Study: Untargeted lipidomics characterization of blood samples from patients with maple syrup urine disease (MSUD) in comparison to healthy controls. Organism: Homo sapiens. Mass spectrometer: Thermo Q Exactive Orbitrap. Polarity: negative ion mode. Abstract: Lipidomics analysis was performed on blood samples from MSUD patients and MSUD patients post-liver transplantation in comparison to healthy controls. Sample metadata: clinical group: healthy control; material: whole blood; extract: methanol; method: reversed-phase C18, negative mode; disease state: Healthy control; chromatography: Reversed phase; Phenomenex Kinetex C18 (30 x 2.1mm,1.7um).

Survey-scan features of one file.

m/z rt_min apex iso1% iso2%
159.0289 2.18 4.7e4 - -
592.3261 2.18 4.4e4 - -
748.4042 2.18 3.5e4 - -
355.2854 2.18 2.6e4 - -
489.2777 2.20 2.1e5 - -
973.6264 2.20 2.0e5 - -
662.3664 2.20 1.6e5 38 -
634.3727 2.20 1.5e5 37 -
706.3940 2.20 1.5e5 40 -
514.2440 2.20 1.4e5 64 -
1075.5643 2.20 1.4e5 52 -
692.3776 2.20 8.0e4 - -
439.3430 2.20 7.2e4 - -
509.3849 2.20 5.3e4 - -
620.3569 2.20 5.0e4 - -
537.2792 2.20 4.4e4 - -
472.2340 2.20 3.5e4 - -
681.3817 2.20 3.4e4 - -
690.3642 2.20 2.9e4 - -
482.2543 2.20 2.7e4 - -
267.2329 2.21 2.6e5 - -
566.3465 2.21 2.4e5 25 -
1146.7115 2.21 1.5e5 62 -
463.3431 2.21 8.8e4 - -
342.2472 2.21 7.1e4 - -
511.3042 2.21 5.9e4 - -
720.4103 2.21 3.6e4 - -
369.3009 2.21 3.6e4 - -
804.3999 2.23 1.4e5 - -
563.3355 2.23 1.0e5 - -
630.3777 2.23 9.5e4 - -
596.3571 2.23 3.7e4 - -
407.3166 2.23 1.8e5 - -
696.4099 2.23 1.6e5 - -
648.3521 2.23 1.4e5 48 -
564.3307 2.23 1.2e5 - -
508.3045 2.23 1.1e5 - -
618.7977 2.23 9.3e4 64 -
1137.6438 2.23 8.1e4 69 43
613.3961 2.23 7.3e4 - -
999.6426 2.23 7.0e4 62 -
718.3945 2.23 5.2e4 - -
562.3159 2.23 4.5e4 - -
150.0007 2.23 2.7e4 - -
725.3883 2.25 2.4e5 47 -
560.2977 2.25 2.2e5 - -
957.5943 2.25 1.8e5 - -
443.2948 2.25 1.6e5 25 -
662.4036 2.25 1.0e5 41 -
578.2193 2.25 8.8e4 - -
732.4100 2.25 6.4e4 - -
666.3994 2.25 4.3e4 - -
239.0955 2.25 3.9e4 - -
892.5850 2.25 3.2e4 - -
187.0604 2.25 3.1e4 - -
386.2736 2.26 2.8e5 25 -
726.4569 2.26 2.5e5 37 -
466.3297 2.26 2.3e5 - -
319.2279 2.26 2.3e5 - -
680.4151 2.26 2.1e5 44 -
510.3202 2.26 2.0e5 - -
1161.6419 2.26 1.8e5 66 56
608.3572 2.26 1.1e5 - -
622.3722 2.26 1.1e5 - -
610.3729 2.26 9.5e4 - -
1133.6111 2.26 9.0e4 90 -
674.3680 2.26 8.0e4 - -
584.3357 2.26 5.4e4 - -
1101.5788 2.26 5.3e4 70 -
660.3882 2.26 5.3e4 - -
387.0264 2.26 5.3e4 - -
567.2896 2.26 5.1e4 64 -
526.3516 2.26 4.4e4 - -
704.3791 2.26 4.3e4 - -
550.2872 2.26 4.0e4 - -
627.4111 2.26 3.7e4 - -
145.0858 2.26 2.9e4 - -
590.7935 2.26 2.8e4 - -
242.1760 2.26 2.8e4 - -
506.2468 2.27 1.6e5 54 -
385.2361 2.27 1.5e5 - -
696.4456 2.27 9.2e4 - -
436.7507 2.27 8.8e4 - -
590.3471 2.27 4.3e4 - -
646.3725 2.27 4.2e4 - -
325.1660 2.27 4.0e4 - -
576.3308 2.28 2.1e5 33 -
535.3043 2.28 1.5e5 - -
921.4985 2.28 1.1e5 69 -
511.4004 2.28 1.0e5 - -
710.4258 2.28 9.4e4 - -
494.3251 2.28 7.5e4 - -
421.3326 2.28 6.1e4 - -
306.2006 2.28 5.7e4 - -
846.4776 2.28 4.8e4 - -
1135.5825 2.28 4.7e4 - -
914.5038 2.28 2.1e5 60 -
412.3433 2.28 1.9e5 - -
676.3833 2.28 1.7e5 39 -
789.5128 2.28 1.7e5 - -
566.3473 2.28 1.6e5 - -
609.2475 2.28 1.1e5 72 -
912.4877 2.28 8.8e4 43 -
520.3033 2.28 8.5e4 - -
552.3312 2.28 7.3e4 - -
624.3888 2.28 7.0e4 - -
293.2490 2.28 6.0e4 - -
704.4149 2.28 4.1e4 - -
764.4717 2.28 3.7e4 - -
702.3992 2.28 3.1e4 - -
686.4040 2.28 2.9e4 - -
776.4392 2.28 2.8e4 - -
209.4918 2.30 2.4e5 - -
585.4378 2.30 1.8e5 - -
518.2865 2.30 1.8e5 - -
489.2775 2.30 1.8e5 - -
873.5711 2.30 1.7e5 - -
688.3833 2.30 1.6e5 - -
573.4524 2.30 1.2e5 - -
446.3358 2.30 1.2e5 - -
224.0271 2.30 1.1e5 - -
1091.5606 2.30 9.0e4 - -
674.4037 2.30 6.5e4 - -
706.4299 2.30 5.4e4 - -
700.3832 2.30 4.5e4 - -
309.1741 2.30 4.5e4 - -
305.0234 2.30 3.6e4 - -
676.4175 2.30 3.6e4 - -
909.5182 2.30 3.3e4 - -
1119.5893 2.32 2.3e5 70 -
694.4304 2.32 1.7e5 38 -
492.3097 2.32 1.5e5 - -
504.3101 2.32 1.5e5 - -
559.2926 2.32 1.0e5 65 -
389.2703 2.32 8.0e4 - -
602.3463 2.32 6.6e4 - -
1079.6358 2.32 5.8e4 55 -
672.3890 2.32 3.3e4 - -
818.5196 2.32 3.1e4 - -
200.1729 2.32 2.9e4 - -
333.2648 2.33 1.6e5 - -
759.4456 2.33 1.6e5 56 27
719.4514 2.33 1.0e5 - -
543.2970 2.33 9.5e4 - -
471.3326 2.33 9.1e4 - -
638.4042 2.33 8.9e4 - -
830.4828 2.33 7.3e4 - -
868.4980 2.33 5.2e4 - -
967.5363 2.33 4.4e4 - -
1137.5956 2.33 3.5e4 - -
478.3620 2.33 3.4e4 - -
339.2903 2.33 2.9e4 - -
239.0958 2.33 2.8e4 - -
341.2698 2.34 2.8e5 25 -
604.3623 2.34 2.2e5 30 -
433.3325 2.34 2.1e5 32 -
491.3380 2.34 2.0e5 - -
594.3771 2.34 1.6e5 - -
592.3623 2.34 1.4e5 38 -
906.4999 2.34 1.3e5 52 -
905.5031 2.34 1.2e5 - -
692.4139 2.34 1.1e5 - -
423.2884 2.34 1.1e5 - -
421.2725 2.34 1.1e5 - -
552.3675 2.34 8.3e4 - -
332.1739 2.34 8.1e4 - -
860.4927 2.34 7.2e4 - -
544.3019 2.34 5.8e4 - -
785.4581 2.34 5.1e4 - -
494.3935 2.34 2.9e4 - -
217.0390 2.34 2.7e4 - -
287.1137 2.34 2.7e4 - -
888.4884 2.35 2.3e5 49 -
560.3357 2.35 1.8e5 26 -
664.4197 2.35 1.1e5 40 -
415.3220 2.35 1.1e5 - -
720.4488 2.35 9.8e4 - -
519.4057 2.35 7.7e4 - -
665.3556 2.35 7.6e4 - -
650.4046 2.35 7.3e4 - -
908.5142 2.35 6.4e4 - -
548.3353 2.35 5.5e4 - -
259.1187 2.35 4.8e4 - -
641.4268 2.35 4.3e4 - -
616.3619 2.35 4.3e4 - -
285.2709 2.35 3.9e4 - -
963.5080 2.35 3.7e4 - -
669.3625 2.36 2.1e5 44 -
486.2496 2.36 1.1e5 - -
565.4472 2.36 4.9e4 - -
431.3166 2.37 2.1e5 30 -
628.3623 2.37 8.4e4 - -
306.2003 2.37 7.3e4 - -
1075.5659 2.37 7.2e4 - -
630.3784 2.37 6.1e4 - -
381.3376 2.37 5.7e4 - -
521.4217 2.37 4.2e4 - -
1147.6175 2.37 4.0e4 - -
351.2030 2.38 5.2e4 - -
834.4782 2.38 5.2e4 - -
929.5601 2.38 4.7e4 - -
1037.5865 2.38 3.6e4 - -
376.2971 2.38 3.3e4 - -
965.5240 2.39 1.7e5 47 -
413.2912 2.39 1.6e5 - -
551.2950 2.39 1.3e5 59 -
618.3781 2.39 1.2e5 - -
716.4148 2.39 1.1e5 - -
554.3831 2.39 8.1e4 - -
530.3252 2.39 8.0e4 - -
486.7510 2.39 6.0e4 - -
743.4508 2.40 2.4e5 46 -
916.5191 2.40 2.3e5 77 -
417.3379 2.40 1.9e5 - -
624.3889 2.40 1.9e5 - -
485.3483 2.40 1.9e5 - -
920.5501 2.40 1.8e5 77 -
718.4315 2.40 1.7e5 - -
827.4914 2.40 1.6e5 - -
816.4667 2.40 1.4e5 38 -
842.4824 2.40 1.2e5 64 -
558.3328 2.40 1.2e5 - -
498.2495 2.40 1.0e5 81 -
359.2806 2.40 1.0e5 - -
552.3003 2.40 9.7e4 - -
306.1345 2.40 8.7e4 - -
824.4716 2.40 8.1e4 42 -
739.5010 2.40 8.0e4 - -
435.3481 2.40 7.8e4 - -
620.3929 2.40 7.3e4 - -
855.4861 2.40 6.9e4 - -
862.5068 2.40 6.6e4 - -
425.1854 2.40 5.8e4 - -
734.4616 2.40 4.7e4 - -
287.9940 2.40 4.4e4 - -
229.1079 2.40 4.4e4 - -
241.1805 2.40 3.9e4 - -
680.4158 2.43 2.7e5 - -
315.2539 2.43 2.3e5 - -
588.3674 2.43 1.9e5 40 -
896.4924 2.43 1.7e5 50 -
745.4661 2.43 1.6e5 - -
746.4645 2.43 1.6e5 - -
870.4770 2.43 1.3e5 - -
452.3151 2.43 1.2e5 - -
621.4013 2.43 1.0e5 - -
948.5166 2.43 8.6e4 - -
644.3934 2.43 8.1e4 - -
591.3678 2.43 7.7e4 - -
203.0918 2.43 6.8e4 - -
227.1648 2.43 6.4e4 - -
701.4400 2.43 5.9e4 - -
886.5081 2.43 4.9e4 - -
159.9777 2.43 3.7e4 - -
608.3936 2.44 1.7e5 41 -
491.3745 2.44 1.7e5 - -
632.3937 2.44 1.6e5 47 -
888.5244 2.44 1.4e5 62 -
852.5036 2.44 1.2e5 - -
608.3574 2.44 1.0e5 - -
1131.6268 2.44 1.0e5 - -
871.5176 2.44 8.9e4 - -
834.5136 2.44 8.0e4 - -
257.1029 2.44 7.7e4 - -
854.4824 2.44 7.5e4 - -
211.1334 2.44 4.8e4 - -
169.0860 2.44 4.4e4 - -
688.4190 2.44 4.3e4 - -
590.3828 2.46 2.8e5 - -
591.4633 2.46 2.0e5 40 -
620.3567 2.46 1.6e5 - -
567.4631 2.46 1.5e5 - -
473.3638 2.46 1.1e5 - -
577.3727 2.46 1.0e5 - -
928.5563 2.46 8.9e4 - -
730.4307 2.46 3.9e4 - -
499.3641 2.47 1.7e5 - -
355.2854 2.47 1.6e5 - -
669.4589 2.47 1.4e5 - -
880.5553 2.47 1.1e5 - -
668.3932 2.47 1.0e5 - -
790.4877 2.47 6.1e4 - -
517.3895 2.47 4.1e4 - -
708.4459 2.48 2.7e5 - -
425.3637 2.48 2.5e5 - -
537.4886 2.48 2.2e5 - -
870.5142 2.48 1.4e5 - -
947.5136 2.48 1.3e5 - -
788.4780 2.48 8.7e4 - -
769.4633 2.48 8.5e4 - -
747.4776 2.48 6.2e4 - -
548.3353 2.50 2.7e5 - -
762.4934 2.50 1.9e5 40 -
449.3638 2.50 1.9e5 24 -
493.3899 2.50 1.5e5 24 -
912.5611 2.50 1.3e5 - -
327.2540 2.50 1.1e5 - -
770.4656 2.50 7.8e4 - -
656.4749 2.50 7.7e4 - -
273.0980 2.50 5.9e4 - -
950.5951 2.50 5.9e4 - -
423.3480 2.50 5.8e4 - -
798.4555 2.50 4.6e4 - -
647.4142 2.50 4.2e4 - -
656.3942 2.50 3.6e4 - -
872.5289 2.52 1.5e5 - -
580.3620 2.52 1.5e5 - -
722.4627 2.52 1.3e5 - -
224.0271 2.52 9.6e4 - -
814.4879 2.52 9.1e4 - -
365.1641 2.52 6.0e4 - -
853.5067 2.52 5.6e4 - -
573.4525 2.54 2.7e5 39 -
313.0784 2.54 2.0e5 - -
931.5194 2.54 1.7e5 51 -
596.3941 2.54 1.3e5 - -
855.5225 2.54 1.2e5 - -
411.3480 2.54 6.0e4 - -
614.3822 2.54 4.4e4 - -
229.1078 2.54 3.6e4 - -
811.4970 2.55 2.2e5 - -
1103.5969 2.55 2.0e5 - -
576.3669 2.55 1.4e5 - -
646.4092 2.55 9.4e4 - -
578.3829 2.55 6.7e4 - -
782.4617 2.55 4.9e4 - -
718.4704 2.55 4.9e4 - -
880.4966 2.57 1.8e5 57 -
495.3696 2.57 1.5e5 - -
771.4784 2.57 1.5e5 - -
622.4096 2.57 1.3e5 - -
772.4809 2.57 1.3e5 44 -
917.6602 2.57 1.2e5 - -
599.5443 2.57 1.1e5 - -
521.4212 2.57 1.1e5 33 -
634.4094 2.57 1.0e5 - -
748.4785 2.57 8.2e4 - -
475.3790 2.57 6.3e4 - -
696.4242 2.57 5.5e4 - -
717.4720 2.57 5.5e4 - -
159.0652 2.57 4.6e4 - -
306.2006 2.57 3.9e4 - -
150.0006 2.57 3.5e4 - -
199.0968 2.57 3.3e4 - -
495.4057 2.59 2.7e5 32 -
854.5189 2.59 2.4e5 - -
727.4558 2.59 1.7e5 50 -
658.4901 2.59 1.2e5 - -
532.3406 2.59 7.2e4 - -
946.5660 2.59 5.3e4 - -
135.0437 2.59 3.4e4 - -
282.2439 2.60 2.1e5 - -
636.3887 2.60 1.6e5 - -
764.5078 2.60 1.0e5 - -
913.5639 2.60 7.5e4 - -
873.5312 2.60 7.0e4 - -
915.5253 2.60 6.8e4 - -
753.4717 2.60 6.0e4 - -
674.4415 2.60 5.1e4 - -
948.5820 2.61 1.9e5 58 -
1190.5851 2.61 1.2e5 84 -
701.4405 2.61 9.1e4 - -
742.4680 2.61 6.7e4 - -
876.5593 2.61 5.5e4 - -
381.3376 2.61 5.4e4 - -
519.3896 2.61 5.2e4 - -
463.0120 2.61 3.3e4 - -
159.0288 2.61 3.2e4 - -
173.1172 2.61 3.2e4 - -
652.4207 2.62 2.1e5 - -
592.3972 2.62 1.5e5 - -
441.3950 2.62 1.4e5 - -
894.6027 2.62 1.4e5 62 -
501.3953 2.62 1.3e5 - -
836.5080 2.62 1.2e5 - -
473.3271 2.62 9.9e4 - -
798.4935 2.62 8.8e4 - -
503.4113 2.62 5.9e4 - -
878.5136 2.62 5.2e4 - -
915.6444 2.62 3.8e4 - -
227.0921 2.62 2.8e4 - -
413.3061 2.63 2.2e5 37 -
610.4092 2.63 1.7e5 - -
616.3987 2.63 1.0e5 - -
838.4869 2.63 9.3e4 65 -
864.5013 2.63 9.2e4 63 -
423.3845 2.63 8.8e4 - -
1006.6286 2.63 8.4e4 - -
998.6153 2.63 6.1e4 - -
908.5851 2.63 5.8e4 - -
902.5763 2.63 5.5e4 - -
311.2228 2.63 3.8e4 - -
467.2866 2.64 1.3e5 34 -
754.4692 2.64 7.4e4 - -
897.6350 2.64 5.6e4 - -
604.3987 2.64 5.6e4 - -
1000.6267 2.64 4.7e4 - -
666.4355 2.65 2.6e5 - -
874.5447 2.65 1.0e5 - -
808.4770 2.65 9.3e4 - -
